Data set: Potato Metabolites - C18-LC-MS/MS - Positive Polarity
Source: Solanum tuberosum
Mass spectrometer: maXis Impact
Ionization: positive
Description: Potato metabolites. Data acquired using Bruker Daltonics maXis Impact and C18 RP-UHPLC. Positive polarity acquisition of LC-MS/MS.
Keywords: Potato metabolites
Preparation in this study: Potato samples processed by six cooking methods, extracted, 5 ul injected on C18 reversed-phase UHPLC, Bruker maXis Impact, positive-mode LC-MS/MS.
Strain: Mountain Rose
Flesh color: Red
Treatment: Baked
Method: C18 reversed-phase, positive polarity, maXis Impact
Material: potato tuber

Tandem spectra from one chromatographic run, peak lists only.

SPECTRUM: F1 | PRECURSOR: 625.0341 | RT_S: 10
              Ion m/z    Relative intensity
             622.0284                   100
             623.0311                    36
             540.0052                    16
             477.9882                     7
             558.0154                     6
             541.0060                     5
             393.9698                     5

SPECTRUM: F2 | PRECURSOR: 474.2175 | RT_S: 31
              Ion m/z    Relative intensity
             132.1015                   100
              86.0978                    31
             133.1064                    16
             238.0746                     6
             240.1059                     6
             133.0600                     6
             136.0753                     5

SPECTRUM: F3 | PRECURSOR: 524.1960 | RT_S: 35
              Ion m/z    Relative intensity
             136.0758                   100
             165.0546                    99
             182.0807                    92
             123.0436                    19
             166.0580                    16
             147.0439                    12
             183.0843                     9
             119.0492                     9
             137.0775                     6

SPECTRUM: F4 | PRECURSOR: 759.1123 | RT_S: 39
              Ion m/z    Relative intensity
             622.0281                   100
             121.0651                    33
             623.0311                    16
             138.0911                    14

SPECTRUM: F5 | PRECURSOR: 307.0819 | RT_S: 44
              Ion m/z    Relative intensity
             231.0428                   100
             185.0376                    56
             131.0458                    45
              84.0461                    41
             179.0497                    39
             130.0487                    35
             235.0191                    32
             176.0910                    30
             177.0329                    23
             113.0356                    22
             159.0232                    20
             170.0229                    20
             112.0273                    19
             156.0623                    18
              98.0674                    17
             154.0526                    17
             137.0682                    17
             217.9923                    17
             144.0157                    16
             196.0235                    15
             243.0412                    15
             188.1016                    15

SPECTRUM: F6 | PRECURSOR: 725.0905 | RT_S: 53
              Ion m/z    Relative intensity
             622.0277                   100
             104.0711                    50
              87.0457                    19
             623.0304                    13
             540.0042                    12
             105.0732                     5
             558.0148                     4
             624.0374                     4

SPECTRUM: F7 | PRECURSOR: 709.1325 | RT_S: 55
              Ion m/z    Relative intensity
             622.0271                   100
             623.0296                    18
             624.0265                    12
             540.0124                    10
             541.0111                     9
             152.0549                     8
             328.9889                     8
             365.0998                     7
             477.9767                     7
             166.9644                     7
             613.1704                     6
             442.0929                     6
             212.0617                     6
             365.1635                     6
             622.1786                     6
             160.1007                     6
             689.9896                     6
             455.9778                     5
             302.0402                     5
             448.0746                     5
             452.2384                     5
             472.0509                     5

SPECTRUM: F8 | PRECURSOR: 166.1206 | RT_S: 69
              Ion m/z    Relative intensity
              91.0553                   100
              84.0830                    26
             119.0492                    25
             136.0518                    23
             151.0738                    22
             107.0488                    11
              77.0433                    11
             108.0554                     8
              95.0490                     6
              92.0595                     5
              86.0926                     5
              91.0863                     4
             129.0979                     4
             135.0438                     4
             103.0551                     4

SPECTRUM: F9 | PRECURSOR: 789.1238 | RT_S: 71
              Ion m/z    Relative intensity
             622.0289                   100
             151.0746                    70
             168.1016                    32
             623.0319                    13
             152.0779                    10
             539.9957                     5

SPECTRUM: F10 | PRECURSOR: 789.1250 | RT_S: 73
              Ion m/z    Relative intensity
             622.0259                   100
             151.0761                    87
             152.0758                    29
             168.1012                    26
             623.0303                    26
             445.2258                    11
             348.0618                     9
             622.5566                     9
             346.9425                     8
             176.0805                     8
             303.9786                     8
             468.7806                     8
             165.0840                     8
             280.9991                     7
             774.4368                     7
             205.1241                     7
             346.0727                     7
             375.0208                     7
             446.2921                     7
             287.6878                     7
             423.9714                     7
             624.0244                     7

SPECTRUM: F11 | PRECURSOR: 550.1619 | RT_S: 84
              Ion m/z    Relative intensity
             385.0819                   100
             339.0839                    59
             220.0042                    53
             176.0167                    42
             166.0851                    29
             238.0140                    26
             120.0789                    26
             255.0050                    25
             222.0165                    25
             177.0138                    22
             367.0679                    21
             386.0888                    18
             149.0027                    16
             349.0528                    16
             236.0219                    15
             387.0844                    14
             165.0252                    14
             117.0575                    13
             210.0469                    13
             152.0621                    13
             121.0852                    13
             323.0836                    13

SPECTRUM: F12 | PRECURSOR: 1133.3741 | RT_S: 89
              Ion m/z    Relative intensity
             284.0982                   100
             152.0565                    74
             285.1005                    15
             567.1901                    13
             153.0574                     5

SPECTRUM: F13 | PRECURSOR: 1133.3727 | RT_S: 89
              Ion m/z    Relative intensity
             284.0981                   100
             152.0568                    68
             285.0999                    14
             567.1890                    14
             153.0586                     4

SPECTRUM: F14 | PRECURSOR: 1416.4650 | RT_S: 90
              Ion m/z    Relative intensity
             284.0983                   100
             567.1882                    38
             152.0566                    32
             285.1006                    13
             568.1914                     8

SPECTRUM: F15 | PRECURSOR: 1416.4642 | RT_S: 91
              Ion m/z    Relative intensity
             284.0980                   100
             152.0563                    39
             567.1893                    34
             285.1008                    14
             568.1917                     9

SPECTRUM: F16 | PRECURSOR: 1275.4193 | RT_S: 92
              Ion m/z    Relative intensity
             284.0966                   100
             152.0566                    72
             567.1868                    23
             285.0986                    16
             135.0288                     9
             568.1946                     7
             286.1018                     6
             569.1912                     5

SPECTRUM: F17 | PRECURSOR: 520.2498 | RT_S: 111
              Ion m/z    Relative intensity
             152.0560                   100
             253.1542                    91
             236.1273                    66
             254.1552                    13
             165.0538                     7
             237.1296                     7
             241.1488                     7
             154.0593                     6
             269.0988                     5
             268.1065                     5
              89.1064                     5
             123.0461                     5
             255.1620                     5
             238.1447                     4
             116.0487                     4
             153.0598                     4
             342.9909                     4

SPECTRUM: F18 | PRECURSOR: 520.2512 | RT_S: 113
              Ion m/z    Relative intensity
             253.1541                   100
             152.0561                    80
             236.1282                    72
             254.1517                    19
             123.0439                    15
             165.0555                    10
             237.1293                    10
             153.0679                     9
              99.0438                     7
             111.0572                     7
             210.1273                     7
             323.0833                     7
             273.1388                     6
             319.0467                     6
             143.0183                     6
             226.0772                     6
             420.9187                     6
             251.1496                     5
             332.1052                     5
             154.0594                     5
             155.1125                     5
             194.1018                     5

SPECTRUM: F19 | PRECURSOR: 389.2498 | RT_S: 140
              Ion m/z    Relative intensity
             163.0385                   100
             164.0441                    29
             276.1650                    26
             149.0220                    23
             117.0317                    22
             139.0354                    22
             271.1714                    16
             389.2496                    16
             192.0903                    15
             112.0546                    14
             199.1080                    14
              84.0476                    13
             127.0525                    13
             135.0427                    13
             251.1369                    13
             184.0981                    13
             375.0901                    12
             116.9866                    12
             205.0016                    12
              93.0454                    11
              97.0461                    11
             130.0883                    11

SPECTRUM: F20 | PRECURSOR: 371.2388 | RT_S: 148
              Ion m/z    Relative intensity
             227.1358                   100
             136.0760                    91
             163.0495                    91
             116.0710                    75
             258.1373                    73
             353.1685                    73
             137.0220                    68
             158.0482                    67
              97.0755                    61
             285.1519                    60
              97.0285                    53
             121.0711                    52
             137.0761                    48
             278.1132                    44
             259.2392                    43
             271.0723                    43
              95.0681                    42
             331.2287                    42
             149.1046                    41
             175.1178                    41
             161.0889                    40
             224.1230                    40

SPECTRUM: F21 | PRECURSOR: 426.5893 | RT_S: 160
              Ion m/z    Relative intensity
             110.0723                   100
             129.1012                    27
             147.1146                    20
             296.0973                    17
             209.1395                    17
             295.0613                    17
             111.0721                    16
             164.1159                    16
             143.1180                    16
             171.1474                    16
             136.0752                    15
             359.2372                    14
             237.1344                    14
             155.0903                    14
              84.0828                    14
             120.0793                    13
             166.0612                    13
             130.0485                    12
              84.0465                    12
             209.0519                    12
             220.1088                    12
             394.1244                    12

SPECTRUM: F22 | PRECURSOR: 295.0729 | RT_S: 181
              Ion m/z    Relative intensity
             152.0567                   100
             112.0511                    77
             166.0714                    60
             149.0446                    30
             135.0303                    23
              97.0301                    12
             167.0571                    11
             110.0362                     8
             153.0403                     8
             153.0573                     8
              95.0266                     7
             110.0721                     7
              94.0460                     6
             136.0316                     6
              84.0469                     4

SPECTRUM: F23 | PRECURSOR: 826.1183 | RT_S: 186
              Ion m/z    Relative intensity
             622.0291                   100
             188.0706                    43
             205.0961                    18
             623.0309                    16
             189.0735                     6

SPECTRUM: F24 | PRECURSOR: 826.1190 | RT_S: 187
              Ion m/z    Relative intensity
             622.0284                   100
             188.0703                    44
             205.0967                    17
             623.0309                    16
             189.0730                     5

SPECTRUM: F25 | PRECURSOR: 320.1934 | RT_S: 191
              Ion m/z    Relative intensity
             110.0726                   100
             188.0711                    53
             186.1213                    35
             146.0606                    24
             129.1024                    24
             170.0646                    19
              83.0637                    18
             237.1344                    18
             181.0636                    17
             112.0907                    17
             115.0896                    17
             139.0866                    17
             111.0757                    16
             221.1446                    15
             101.0771                    15
             116.0744                    15
             140.1014                    15
             209.1331                    15
             289.1872                    15
              84.0859                    15
             139.0459                    15
             164.0918                    14

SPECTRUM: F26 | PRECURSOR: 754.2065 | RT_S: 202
              Ion m/z    Relative intensity
             112.0510                   100
             244.0934                    12
             550.1172                    11
             113.0524                     8
              97.0301                     6
             622.0253                     6
             112.0750                     4

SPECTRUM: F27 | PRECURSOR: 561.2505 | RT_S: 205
              Ion m/z    Relative intensity
             203.1015                   100
             260.1222                    56
             155.0792                    37
             127.0869                    35
             188.0698                    29
             242.1122                    25
             203.0647                    19
             204.1078                    15
             543.2494                    14
             175.0719                    13
             359.1900                    13
             242.0845                    13
             561.2547                    12
             157.0614                    12
             271.0571                    11
             463.2679                    11
             300.1169                    11
             204.0689                    11
             197.0983                     9
             130.0486                     9
             228.0907                     9
             216.9805                     8

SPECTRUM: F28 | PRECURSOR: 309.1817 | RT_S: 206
              Ion m/z    Relative intensity
             129.1022                   100
              84.0820                    72
             112.0860                    45
              84.0463                    45
             237.1340                    44
             279.1496                    35
             139.0932                    30
             175.1144                    28
             181.0621                    27
             114.1084                    27
             140.0806                    26
             280.1680                    26
             255.1805                    25
             184.1138                    24
             254.1571                    23
             177.0981                    23
             185.0979                    22
             136.0761                    22
             298.1737                    21
             268.1832                    21
             146.0625                    20
             220.1082                    19

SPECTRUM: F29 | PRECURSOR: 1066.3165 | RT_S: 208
              Ion m/z    Relative intensity
             308.0899                   100
             121.0286                    87
             267.0846                    32
             179.0481                    31
             289.0689                    29
             283.0800                    19
             454.1473                    18
            1066.3134                    16
             290.0771                    13
             470.1385                    13
             315.0632                    12
             189.0340                    12
             265.0694                    10
             444.1055                    10
             309.0935                     9
             139.0389                     9
             436.1379                     9
             249.0748                     8
             261.0754                     7
             162.0200                     7
             193.0454                     7
             169.0482                     7

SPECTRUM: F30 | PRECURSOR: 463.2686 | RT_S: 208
              Ion m/z    Relative intensity
             463.2689                   100
             427.7491                    44
             454.7580                    33
             181.0599                    29
             112.0845                    28
             226.0818                    25
             428.2516                    23
             371.2142                    22
             396.2344                    20
             359.2399                    19
             271.1851                    19
             455.2578                    19
             362.6949                    16
             388.2197                    16
             129.1019                    15
             353.6903                    15
             396.7328                    15
             419.7366                    15
             139.0515                    14
             209.0521                    14
             186.1209                    14
             225.1721                    14

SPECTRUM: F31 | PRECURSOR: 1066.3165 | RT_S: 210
              Ion m/z    Relative intensity
             308.0912                   100
             121.0281                    66
             289.0684                    47
             454.1462                    39
             179.0485                    32
             283.0795                    32
             267.0860                    23
             265.0728                    23
             436.1278                    22
             290.0762                    20
             169.0489                    20
            1066.3240                    20
             147.0626                    16
             597.1666                    16
             189.0344                    16
             199.0835                    16
             130.0462                    15
             231.0812                    15
             249.0708                    15
             630.8723                    15
             193.0465                    15
             434.1007                    15

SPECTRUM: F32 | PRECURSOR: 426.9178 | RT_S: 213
              Ion m/z    Relative intensity
             110.0716                   100
             129.1012                    29
             166.0601                    20
             112.0860                    17
             155.0956                    14
             342.2216                    13
             266.1252                    11
             171.1488                    10
             249.0988                    10
             203.0929                    10
             113.0696                     9
             315.2124                     9
             237.1388                     9
             111.0722                     9
             219.1216                     8
             220.1051                     8
             361.2004                     8
             175.1167                     8
             209.1387                     8
             230.1544                     8
             350.7273                     8
             259.1685                     7

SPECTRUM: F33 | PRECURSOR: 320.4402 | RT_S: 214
              Ion m/z    Relative intensity
             110.0720                   100
             129.1019                    27
              84.0820                    17
             112.0869                    14
             111.0737                    14
             181.0617                    14
              93.0466                    11
              83.0629                     9
             166.0625                     8
             315.2117                     8
             155.0907                     7
             136.0629                     7
             225.1717                     7
             164.1169                     7
             198.0877                     6
             186.1213                     6
             191.1200                     6
             158.0954                     6
             209.1380                     6
             169.0974                     6
             250.1586                     6
             283.1396                     6

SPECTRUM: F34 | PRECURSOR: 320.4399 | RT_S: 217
              Ion m/z    Relative intensity
             110.0722                   100
             129.1015                    31
             177.0538                    22
             112.0871                    14
             145.0279                    14
              84.0826                    10
              93.0459                    10
             164.1182                     9
             166.0612                     8
             234.1119                     8
              83.0618                     8
             181.0615                     8
             155.0912                     8
             115.0885                     7
             279.1543                     7
             220.1076                     7
              95.0621                     7
             209.1377                     6
              84.0452                     6
             139.0968                     6
             266.1222                     6
             111.0747                     5

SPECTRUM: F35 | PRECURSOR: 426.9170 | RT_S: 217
              Ion m/z    Relative intensity
             110.0720                   100
             129.1027                    37
             112.0501                    32
             350.7316                    26
             171.1491                    19
             155.0935                    19
             360.8712                    18
             249.0977                    17
             209.1399                    16
             408.2426                    15
             166.0627                    15
             164.1164                    14
              84.0821                    14
             266.1251                    13
             315.2118                    13
             186.1227                    13
             342.2220                    12
             112.0881                    12
             307.2043                    11
             220.1107                    11
             306.6967                    10
             221.1001                     9

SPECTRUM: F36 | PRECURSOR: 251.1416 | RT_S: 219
              Ion m/z    Relative intensity
             163.0407                   100
             135.0449                    58
             145.0288                    52
             117.0343                    31
             164.0426                    13
              89.0404                    11
             136.0475                     5
             107.0500                     5
             146.0318                     4

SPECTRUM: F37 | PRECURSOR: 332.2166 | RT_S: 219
              Ion m/z    Relative intensity
              86.0983                   100
             110.0714                    69
             167.0930                    48
             203.1354                    34
             112.0916                    33
              84.0463                    32
             198.1135                    29
             187.1445                    28
             197.1269                    26
             137.0226                    25
             163.0370                    25
             101.0691                    24
             164.0434                    23
             206.1248                    22
             229.1580                    22
             181.1238                    21
             195.0852                    21
             136.0773                    21
             232.1223                    21
             289.1331                    20
             156.0657                    20
             164.1223                    20

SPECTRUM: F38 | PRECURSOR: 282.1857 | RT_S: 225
              Ion m/z    Relative intensity
             136.0616                   100
              84.0824                    15
             129.1023                    12
             110.0710                    11
             119.0368                     9
             137.0642                     7
             231.1229                     6
             120.0810                     6
             175.1180                     6
             176.1169                     5
             216.1405                     5
             244.1383                     5
             157.1033                     5
              91.0566                     5
             127.0858                     4
             167.0794                     4

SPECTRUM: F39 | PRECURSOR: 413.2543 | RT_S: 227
              Ion m/z    Relative intensity
             163.0386                   100
             129.1011                    12
             329.1483                    11
             164.0415                     9
             171.1487                     9
             234.1118                     8
             145.0267                     7
             115.0883                     6
             135.0427                     5
             167.1168                     5
             198.1159                     4
             110.0717                     4

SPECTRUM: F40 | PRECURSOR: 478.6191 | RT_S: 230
              Ion m/z    Relative intensity
             110.0714                   100
             314.1006                    51
             129.1010                    48
             209.1415                    37
             188.0704                    37
             163.0405                    37
             136.0738                    35
             166.0598                    24
             237.1332                    23
              84.0481                    22
             220.1128                    21
             157.1004                    20
             315.1020                    20
             111.0732                    18
             149.0634                    18
             138.0646                    17
             422.2617                    17
             201.1236                    16
             156.0703                    16
             193.1295                    16
             120.0816                    15
             202.1208                    15

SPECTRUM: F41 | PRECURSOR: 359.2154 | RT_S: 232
              Ion m/z    Relative intensity
             110.0708                   100
             245.1125                    92
             129.1030                    85
             112.0857                    44
             130.0513                    24
             209.1344                    24
              84.0828                    22
             251.1601                    21
             140.0720                    20
             183.1563                    20
             246.1160                    19
             203.1013                    19
             166.0599                    18
             137.0542                    17
             181.0596                    17
             260.1161                    16
             150.0750                    16
             243.1352                    16
             152.0561                    16
             203.0565                    16
             111.0725                    15
             275.1822                    15

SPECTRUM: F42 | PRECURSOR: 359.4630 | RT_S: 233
              Ion m/z    Relative intensity
             129.1022                   100
             246.1802                    38
             229.1539                    22
             110.0714                    19
              84.0823                    17
             245.1111                    16
             147.1122                    13
             242.1861                     7
             260.1988                     7
             130.1068                     6
             181.0575                     5
             247.1841                     5
              86.0985                     5
             183.1495                     5
             111.0918                     4
             130.0868                     4
             155.0903                     4

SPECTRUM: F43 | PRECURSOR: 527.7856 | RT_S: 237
              Ion m/z    Relative intensity
             228.1314                   100
             129.1020                    88
             175.1184                    81
             136.0757                    65
             158.0925                    60
             240.0957                    60
             271.1738                    55
             187.1055                    42
             387.1965                    41
             101.0711                    39
             110.0744                    39
             439.1884                    39
             376.1961                    38
             353.1789                    38
             217.0854                    37
             209.0863                    37
             320.6803                    36
             412.2210                    36
             197.1230                    34
             112.0872                    34
             256.1602                    33
              84.0472                    33

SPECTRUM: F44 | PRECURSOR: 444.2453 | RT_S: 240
              Ion m/z    Relative intensity
             129.1013                   100
             110.0698                    95
             131.0491                    65
              84.0818                    64
             136.0750                    63
             147.1110                    50
             169.1311                    45
             152.1096                    37
             112.0865                    37
             246.1811                    31
             254.1451                    31
             130.0502                    30
             185.0937                    29
             187.1422                    27
             141.0640                    27
             169.0746                    27
             167.0922                    26
             171.1093                    26
             337.1841                    26
             164.0773                    25
             260.1591                    25
             159.1144                    25

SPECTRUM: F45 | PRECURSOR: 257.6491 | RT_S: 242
              Ion m/z    Relative intensity
             123.0437                   100
             120.0799                    69
             112.1142                    23
             110.0718                    23
             124.0485                    20
              84.0824                    19
             222.1106                    17
             130.0957                    14
             112.0885                    14
             103.0556                    13
             175.1211                    12
             129.0985                    10
             219.1493                     9
             133.0965                     9
             116.0726                     8
             104.0536                     8
             156.0773                     8
             100.0822                     8
             111.0258                     7
             188.0964                     7
             224.0981                     7
             121.0835                     7

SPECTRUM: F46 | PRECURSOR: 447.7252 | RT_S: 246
              Ion m/z    Relative intensity
             136.0752                   100
             175.1190                    78
             105.0667                    52
             229.0924                    48
             181.0605                    38
             288.2017                    33
             158.0922                    28
             129.1027                    25
             201.1219                    25
             184.0718                    23
             126.0547                    22
             216.0966                    21
             164.0353                    20
             250.1178                    19
             201.0963                    17
             212.0653                    17
             441.1403                    17
             271.1752                    16
             167.0424                    15
             249.1616                    15
             137.0789                    15
             392.1550                    15

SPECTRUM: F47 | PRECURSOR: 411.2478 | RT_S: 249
              Ion m/z    Relative intensity
             286.1506                   100
             269.1245                    80
             136.0754                    47
             271.0583                    46
             129.1023                    42
             177.0520                    32
             159.0904                    32
             110.0720                    27
             268.1367                    24
             251.1131                    22
              84.0829                    21
             185.1043                    20
             130.0877                    20
             170.0600                    19
             229.0933                    18
             314.1858                    17
             120.0803                    17
             130.0643                    17
             137.0794                    16
             222.1080                    16
             226.1193                    16
             163.0377                    16

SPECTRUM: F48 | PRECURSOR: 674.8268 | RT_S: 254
              Ion m/z    Relative intensity
             136.0747                   100
             233.0909                    54
             278.1118                    51
             159.1112                    36
             187.1069                    34
             163.0377                    33
             175.1170                    27
             202.0803                    27
             371.2386                    22
             480.1718                    21
             261.0866                    20
             354.2124                    18
             579.2355                    18
             169.1309                    16
             250.1163                    16
             320.1238                    16
             173.1270                    16
             463.1458                    14
             357.1986                    14
             365.1468                    13
             299.0995                    13
             197.1294                    12

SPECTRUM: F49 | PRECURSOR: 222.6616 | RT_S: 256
              Ion m/z    Relative intensity
             129.1015                   100
              84.0817                    91
             111.0939                    14
              86.0980                    12
             152.1392                    11
             130.1057                    10
             166.0824                     7
              85.0893                     7
             197.1667                     7
             200.1412                     6
             179.1590                     6
              82.0680                     5
              85.1129                     5
             112.0730                     5
              96.0802                     4
             196.1270                     4
             110.0938                     4
             153.1541                     4
             164.0990                     4
              92.0601                     4
             167.1517                     4

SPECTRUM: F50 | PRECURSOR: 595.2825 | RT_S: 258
              Ion m/z    Relative intensity
             163.0387                   100
             129.1026                    28
             287.0542                    27
             147.0739                    23
             141.1007                    21
             120.0811                    20
             200.1426                    20
             271.0627                    20
             110.0709                    18
             590.3237                    18
             257.1693                    16
             417.7456                    16
             418.2358                    16
             420.2201                    15
              85.0329                    15
             127.0836                    15
             159.1106                    15
             573.2979                    14
             147.1132                    14
             277.1551                    14
             164.0515                    13
             413.1983                    13

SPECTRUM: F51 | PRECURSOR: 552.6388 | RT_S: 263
              Ion m/z    Relative intensity
             129.1017                   100
             136.0760                    97
             287.0901                    61
             139.0383                    48
             163.0372                    41
             330.1641                    40
              84.0824                    37
             217.0810                    33
             275.0907                    32
             151.0370                    31
             147.1125                    31
             458.2567                    29
             212.1030                    27
             107.0509                    26
             120.0801                    26
             201.1226                    25
             149.0591                    24
             181.0939                    23
             440.2489                    23
             310.1759                    22
             439.2242                    22
             345.1753                    22

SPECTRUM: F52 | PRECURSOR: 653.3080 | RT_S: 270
              Ion m/z    Relative intensity
             136.0755                   100
             201.1228                   100
             556.3205                    32
             183.1118                    29
             385.2556                    28
             175.1180                    25
             229.1178                    19
             368.2271                    18
             279.0956                    16
             202.1261                    12
             557.3206                    10
             244.0927                     9
             271.1766                     9
             183.1491                     8
             156.1022                     7
             211.1073                     7
             251.1025                     7
             102.0554                     7
             133.0602                     6
             369.2344                     5
             386.2574                     5
             539.2508                     5

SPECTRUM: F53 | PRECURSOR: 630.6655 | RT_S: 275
              Ion m/z    Relative intensity
             129.1022                   100
             243.0646                    94
             271.0601                    93
             187.1425                    75
             183.1471                    61
             630.6682                    53
             496.2735                    50
             376.1911                    37
             147.0461                    36
             522.2249                    35
             486.2697                    33
             227.1174                    32
             172.0694                    31
             414.2835                    31
             425.2119                    31
             120.0812                    29
             209.0890                    29
             600.3235                    29
             215.0681                    29
             539.2558                    28
             202.0818                    28
             175.1144                    27

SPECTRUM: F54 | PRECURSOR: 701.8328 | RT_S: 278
              Ion m/z    Relative intensity
             227.1015                   100
             199.1070                    67
             701.8329                    36
             326.1681                    33
             556.3185                    27
             129.1017                    19
             289.0691                    18
             228.1042                    16
             385.2553                    15
             175.1180                    15
             368.2281                    14
             136.0749                    14
             243.0637                    13
             201.1211                    11
             271.0588                    11
             327.1713                    11
             557.3156                    10
             183.1496                     9
             200.1102                     9
             671.3444                     8
             215.0692                     8
             183.1144                     7

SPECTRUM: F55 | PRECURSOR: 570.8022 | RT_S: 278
              Ion m/z    Relative intensity
             183.1474                   100
             343.1927                    53
             368.1917                    53
             385.2158                    52
             211.1423                    49
             253.1647                    43
             129.1025                    43
             110.0719                    34
             243.0616                    34
             127.0536                    32
             121.0281                    31
             498.3040                    30
             289.0695                    29
             217.1291                    29
             201.1236                    27
             453.2744                    26
             133.0608                    26
             374.2374                    25
             130.0483                    25
             313.2310                    25
             246.1427                    24
             344.2041                    24

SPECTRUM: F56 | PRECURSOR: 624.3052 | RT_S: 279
              Ion m/z    Relative intensity
             622.0271                   100
             540.0037                    13
             136.0747                     7
             272.1238                     7
             477.9887                     6
             558.0137                     5
             393.9695                     5
             475.9923                     4

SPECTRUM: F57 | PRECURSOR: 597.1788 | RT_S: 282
              Ion m/z    Relative intensity
             121.0279                   100
             289.0685                    82
             271.0589                    33
             122.0308                    16
             129.1019                    14
             290.0692                    13
             242.1464                    12
             147.0426                     9
             313.0681                     8
             272.0612                     7
             147.0773                     7
             129.0520                     6
             136.0750                     5
             187.0371                     5
             226.1557                     5
             207.0635                     5
             120.0810                     5
             126.0548                     4
             159.0909                     4
              84.0790                     4

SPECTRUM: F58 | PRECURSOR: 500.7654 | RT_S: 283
              Ion m/z    Relative intensity
             159.0902                   100
             157.1311                    29
             170.0583                    29
             175.1176                    17
             132.0789                    16
             130.0636                    15
             160.0928                    14
             229.0906                    11
             400.1918                    11
             244.1064                    11
             227.0807                    10
             129.1006                     9
             300.1632                     8
             158.0906                     8
             371.1987                     7
             428.2207                     7
             199.0828                     7
             222.1105                     7
             123.0430                     6
              86.0982                     6
             314.1777                     6
             257.1588                     6

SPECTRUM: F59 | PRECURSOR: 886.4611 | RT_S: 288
              Ion m/z    Relative intensity
             271.0591                   100
             343.1608                    33
             886.4612                    31
             610.2772                    19
             285.1549                    16
             433.1111                    15
             740.3897                    14
             260.1597                    14
             272.0617                    14
             147.0757                    13
             456.2429                    13
             725.2075                    12
             129.1033                    11
             428.2485                    11
             200.1367                     9
             172.0691                     9
             228.1334                     9
             627.3057                     8
             229.1159                     8
             400.1775                     8
             628.3055                     8
             593.2484                     7

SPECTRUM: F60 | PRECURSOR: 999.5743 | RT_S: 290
              Ion m/z    Relative intensity
             999.5736                   100
             228.1319                     7
             487.3155                     6
             673.3797                     5
             327.1996                     5
             513.2618                     5
             740.3892                     5
             207.0608                     4
             271.0580                     4
             772.4537                     4
             627.2985                     3
             641.3184                     3
             147.0415                     3
             414.1932                     3
             177.0562                     3
             373.2768                     3
             616.3659                     3
             280.1272                     3
             260.1918                     3
             747.4365                     3
             229.1337                     3
             301.1097                     3

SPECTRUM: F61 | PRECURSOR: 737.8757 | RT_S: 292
              Ion m/z    Relative intensity
             230.1111                   100
             737.8724                    34
             129.1011                    17
             231.1143                    17
             271.0577                    16
             245.1239                    16
             217.1321                    16
             120.0802                    14
             186.1234                     8
             171.1110                     8
             213.0852                     7
             133.0598                     7
             214.0888                     6
             147.0450                     6
             199.1043                     6
             544.2348                     6
             141.1024                     6
             566.7824                     6
             181.0976                     6
             346.1662                     6
             197.1293                     5
             268.1263                     5

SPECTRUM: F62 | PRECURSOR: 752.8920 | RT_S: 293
              Ion m/z    Relative intensity
             287.0548                   100
             751.3677                    13
             129.1016                    12
             366.1758                     9
             425.2130                     8
             752.8872                     8
             110.0704                     8
             637.3091                     8
             175.0704                     7
             229.0901                     6
             637.8134                     6
             147.0754                     6
             201.1235                     6
             538.2228                     5
             303.2008                     5
             310.1129                     5
             423.2011                     4
             290.0990                     4
             271.0608                     4

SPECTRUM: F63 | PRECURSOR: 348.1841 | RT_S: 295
              Ion m/z    Relative intensity
             123.0440                   100
             222.1110                    84
             293.1836                    26
             165.0532                    14
             223.1142                    11
             124.0468                     8
             112.1122                     6
             137.0583                     6
             294.1863                     5
             129.1377                     4
